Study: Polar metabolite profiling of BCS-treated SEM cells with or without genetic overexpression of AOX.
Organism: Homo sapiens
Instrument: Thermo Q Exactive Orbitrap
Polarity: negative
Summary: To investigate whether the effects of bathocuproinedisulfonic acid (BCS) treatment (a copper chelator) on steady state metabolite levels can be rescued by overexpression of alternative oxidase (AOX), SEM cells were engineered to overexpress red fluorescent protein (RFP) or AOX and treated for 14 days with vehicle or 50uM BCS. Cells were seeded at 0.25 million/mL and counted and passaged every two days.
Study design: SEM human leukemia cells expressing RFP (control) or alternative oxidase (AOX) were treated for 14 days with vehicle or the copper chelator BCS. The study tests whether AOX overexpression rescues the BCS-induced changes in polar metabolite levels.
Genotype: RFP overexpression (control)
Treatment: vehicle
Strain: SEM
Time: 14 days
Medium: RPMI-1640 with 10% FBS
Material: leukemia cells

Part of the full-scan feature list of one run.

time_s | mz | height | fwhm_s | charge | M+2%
496 | 177.040 | 6.5e5 | 12 | - | -
496 | 342.980 | 1.4e5 | 12 | - | -
496 | 321.064 | 1.3e5 | 15 | - | -
496 | 563.042 | 1.1e5 | 6 | - | -
496 | 353.089 | 1.1e5 | 15 | - | -
496 | 161.026 | 1.1e5 | 6 | - | -
496 | 351.073 | 1.1e5 | 9 | - | -
496 | 325.095 | 1.1e5 | 7 | - | -
496 | 589.031 | 8.7e4 | 7 | - | -
496 | 638.997 | 8.0e4 | 7 | - | -
496 | 325.058 | 7.5e4 | 7 | - | -
497 | 353.053 | 8.7e5 | 10 | 1 | -
497 | 352.070 | 2.3e5 | 7 | - | -
497 | 350.054 | 1.9e5 | 9 | - | -
498 | 316.991 | 1.6e6 | 10 | 1 | 9
498 | 115.003 | 1.5e6 | 4 | - | -
498 | 185.969 | 2.9e5 | 10 | - | -
498 | 241.012 | 2.6e5 | 23 | - | -
498 | 230.997 | 2.4e5 | 7 | - | -
498 | 352.056 | 2.2e5 | 9 | - | -
498 | 567.049 | 2.2e5 | 5 | 1 | -
498 | 135.072 | 1.8e5 | 6 | - | -
498 | 229.958 | 1.7e5 | 11 | - | -
498 | 343.052 | 1.5e5 | 9 | - | -
498 | 643.005 | 1.2e5 | 6 | - | -
498 | 303.002 | 1.1e5 | 4 | - | -
498 | 116.035 | 1.0e5 | 12 | - | -
498 | 247.004 | 9.5e4 | 6 | - | -
498 | 326.073 | 8.9e4 | 7 | - | -
498 | 235.046 | 8.8e4 | 4 | - | -
498 | 84.009 | 8.2e4 | 7 | - | -
498 | 421.043 | 6.6e4 | 4 | - | -
499 | 362.056 | 7.0e4 | 10 | - | -
499 | 309.046 | 1.1e6 | 9 | 1 | -
499 | 244.023 | 6.9e5 | 9 | - | -
499 | 281.051 | 5.5e5 | 6 | - | -
499 | 124.988 | 4.0e5 | 18 | - | -
499 | 808.123 | 2.9e5 | 9 | - | -
499 | 239.003 | 2.8e5 | 7 | - | -
499 | 334.058 | 2.7e5 | 9 | - | -
499 | 246.019 | 1.8e5 | 10 | - | -
499 | 288.041 | 1.7e5 | 6 | - | -
499 | 217.048 | 1.6e5 | 6 | - | -
499 | 319.994 | 1.5e5 | 12 | - | -
499 | 248.054 | 1.3e5 | 4 | - | -
499 | 230.067 | 1.2e5 | 7 | - | -
499 | 166.014 | 1.2e5 | 80 | - | -
499 | 466.011 | 1.0e5 | 4 | - | -
499 | 333.062 | 1.0e5 | 9 | - | -
499 | 243.009 | 8.8e4 | 18 | - | -
499 | 551.981 | 7.6e4 | 7 | - | -
499 | 487.993 | 7.4e4 | 4 | - | -
499 | 305.032 | 7.2e4 | 6 | - | -
500 | 323.043 | 2.3e5 | 6 | - | -
501 | 289.037 | 5.4e5 | 6 | 1 | -
501 | 92.928 | 4.6e5 | 12 | - | -
501 | 246.057 | 2.4e5 | 19 | - | -
501 | 152.996 | 2.4e5 | 18 | - | -
501 | 317.014 | 1.5e5 | 6 | - | -
501 | 310.998 | 1.4e5 | 7 | - | -
501 | 245.007 | 1.4e5 | 22 | - | -
501 | 227.015 | 1.3e5 | 32 | - | -
501 | 331.048 | 1.1e5 | 4 | - | -
501 | 291.008 | 1.0e5 | 9 | - | -
501 | 318.064 | 9.9e4 | 7 | - | -
501 | 316.036 | 8.9e4 | 10 | - | -
501 | 291.083 | 8.1e4 | 7 | - | -
501 | 344.978 | 7.6e4 | 41 | - | -
501 | 244.985 | 6.8e4 | 4 | - | -
502 | 249.025 | 1.2e6 | 15 | 1 | -
502 | 292.039 | 4.5e5 | 7 | 1 | -
502 | 94.925 | 3.3e5 | 12 | - | -
502 | 317.032 | 3.2e5 | 9 | - | -
502 | 158.993 | 3.1e5 | 14 | - | -
502 | 178.975 | 2.6e5 | 7 | - | -
502 | 118.051 | 2.6e5 | 12 | - | -
502 | 222.991 | 2.5e5 | 5 | - | -
502 | 183.006 | 2.5e5 | 22 | - | -
502 | 403.555 | 1.9e5 | 4 | - | -
502 | 336.057 | 1.9e5 | 9 | - | -
502 | 513.024 | 1.7e5 | 10 | - | -
502 | 305.015 | 1.5e5 | 9 | - | -
502 | 294.993 | 1.4e5 | 10 | - | -
502 | 325.042 | 9.8e4 | 4 | - | -
502 | 275.040 | 9.3e4 | 21 | - | -
502 | 294.009 | 9.1e4 | 6 | - | -
502 | 357.031 | 7.6e4 | 7 | - | -
502 | 407.003 | 7.5e4 | 4 | - | -
502 | 385.052 | 7.3e4 | 11 | - | -
502 | 579.952 | 7.3e4 | 3 | - | -
502 | 449.039 | 6.8e4 | 4 | - | -
504 | 144.006 | 1.5e6 | 10 | - | -
504 | 182.988 | 1.3e6 | 9 | - | -
504 | 88.040 | 9.7e5 | 13 | - | -
504 | 196.986 | 9.3e5 | 7 | - | -
504 | 228.009 | 7.3e5 | 27 | - | -
504 | 160.025 | 5.2e5 | 12 | - | -
504 | 319.031 | 4.7e5 | 9 | 1 | -
504 | 371.046 | 4.5e5 | 7 | 1 | -
504 | 179.056 | 3.9e5 | 13 | - | -
504 | 198.983 | 3.4e5 | 7 | - | -
504 | 382.063 | 2.6e5 | 10 | - | -
504 | 193.024 | 2.4e5 | 7 | - | -
504 | 214.012 | 2.4e5 | 9 | - | -
504 | 344.030 | 2.2e5 | 9 | - | -
504 | 131.023 | 1.8e5 | 6 | - | -
504 | 130.889 | 1.7e5 | 7 | - | -
504 | 86.001 | 1.6e5 | 6 | - | -
504 | 361.022 | 1.4e5 | 8 | - | -
504 | 366.068 | 1.1e5 | 11 | - | -
504 | 243.974 | 9.8e4 | 4 | - | -
504 | 403.061 | 9.2e4 | 11 | - | -
505 | 345.027 | 7.6e5 | 8 | 1 | -
505 | 299.021 | 1.2e5 | 6 | - | -
505 | 105.019 | 1.2e6 | 30 | - | -
505 | 88.004 | 1.2e6 | 20 | - | -
505 | 390.048 | 6.0e5 | 11 | - | -
505 | 384.050 | 2.3e5 | 11 | - | -
505 | 356.998 | 1.4e5 | 12 | - | -
505 | 154.993 | 9.9e4 | 9 | - | -
505 | 217.030 | 8.9e4 | 15 | - | -
505 | 223.996 | 8.8e4 | 4 | - | -
505 | 405.048 | 8.5e4 | 17 | - | -
505 | 285.025 | 7.2e4 | 4 | - | -
505 | 315.016 | 7.1e4 | 4 | - | -
506 | 379.033 | 5.3e5 | 9 | - | -
506 | 247.994 | 1.1e5 | 15 | - | -
507 | 409.043 | 9.5e5 | 16 | - | -
507 | 390.036 | 9.5e5 | 9 | - | -
507 | 144.965 | 3.4e5 | 9 | - | -
507 | 215.032 | 2.6e5 | 15 | - | -
507 | 378.036 | 1.8e5 | 9 | - | -
507 | 178.992 | 1.6e5 | 38 | - | -
507 | 374.054 | 1.5e5 | 11 | 1 | -
507 | 100.040 | 1.2e5 | 17 | - | -
507 | 219.051 | 1.0e5 | 12 | - | -
507 | 405.028 | 8.1e4 | 30 | - | -
507 | 437.030 | 7.1e4 | 11 | - | -
508 | 375.998 | 7.9e4 | 12 | - | -
508 | 380.064 | 1.7e6 | 3 | - | -
508 | 381.048 | 1.6e6 | 3 | - | -
508 | 169.992 | 1.5e6 | 6 | - | -
508 | 259.984 | 1.5e6 | 5 | - | -
508 | 260.992 | 1.1e6 | 3 | - | -
508 | 362.054 | 1.0e6 | 6 | - | -
508 | 426.937 | 1.0e6 | 4 | - | -
508 | 279.053 | 9.5e5 | 3 | - | -
508 | 362.041 | 9.2e5 | 3 | - | -
508 | 362.993 | 7.7e5 | 3 | 1 | -
508 | 306.051 | 7.4e5 | 3 | - | -
508 | 155.000 | 6.2e5 | 32 | - | -
508 | 275.013 | 6.0e5 | 3 | - | -
508 | 378.048 | 5.2e5 | 3 | - | -
508 | 350.975 | 5.0e5 | 3 | - | -
508 | 379.068 | 4.7e5 | 3 | - | -
508 | 351.038 | 4.0e5 | 3 | - | -
508 | 337.058 | 2.7e5 | 5 | - | -
508 | 425.085 | 2.6e5 | 6 | - | -
508 | 304.067 | 2.5e5 | 14 | - | -
508 | 302.052 | 2.4e5 | 3 | - | -
508 | 110.991 | 1.9e5 | 6 | - | -
508 | 389.052 | 1.9e5 | 8 | - | -
508 | 377.052 | 1.8e5 | 3 | - | -
508 | 361.057 | 1.8e5 | 3 | - | -
508 | 261.980 | 1.7e5 | 5 | - | -
508 | 237.124 | 1.6e5 | 21 | - | -
508 | 278.057 | 1.6e5 | 6 | - | -
508 | 350.054 | 1.5e5 | 3 | - | -
508 | 319.048 | 1.3e5 | 5 | - | -
508 | 134.046 | 1.2e5 | 17 | - | -
508 | 347.043 | 1.2e5 | 5 | - | -
508 | 360.038 | 1.1e5 | 3 | - | -
508 | 277.943 | 1.1e5 | 5 | - | -
508 | 349.058 | 1.0e5 | 5 | - | -
508 | 291.083 | 1.0e5 | 3 | - | -
508 | 229.958 | 9.5e4 | 5 | - | -
508 | 284.041 | 9.3e4 | 5 | - | -
508 | 345.058 | 8.9e4 | 5 | - | -
508 | 405.059 | 8.6e4 | 6 | - | -
508 | 375.038 | 8.2e4 | 5 | - | -
508 | 320.063 | 8.0e4 | 26 | - | -
508 | 244.985 | 7.3e4 | 9 | - | -
508 | 351.073 | 7.1e4 | 5 | - | -
508 | 159.030 | 6.4e4 | 17 | - | -
510 | 112.988 | 7.3e5 | 6 | - | -
510 | 154.014 | 4.3e5 | 50 | - | -
510 | 228.009 | 3.3e5 | 8 | - | -
510 | 406.043 | 2.8e5 | 16 | - | -
510 | 408.046 | 1.9e5 | 18 | - | -
510 | 410.045 | 1.8e5 | 9 | - | -
510 | 427.053 | 1.7e5 | 16 | - | -
510 | 114.019 | 1.4e5 | 41 | - | -
510 | 187.097 | 1.1e5 | 29 | - | -
510 | 397.043 | 1.1e5 | 12 | - | -
510 | 84.009 | 9.0e4 | 30 | - | -
510 | 348.057 | 8.5e4 | 23 | - | -
511 | 200.020 | 1.4e5 | 27 | - | -
511 | 578.949 | 1.3e5 | 15 | - | -
511 | 161.036 | 1.0e5 | 24 | - | -
511 | 157.050 | 1.0e5 | 27 | - | -
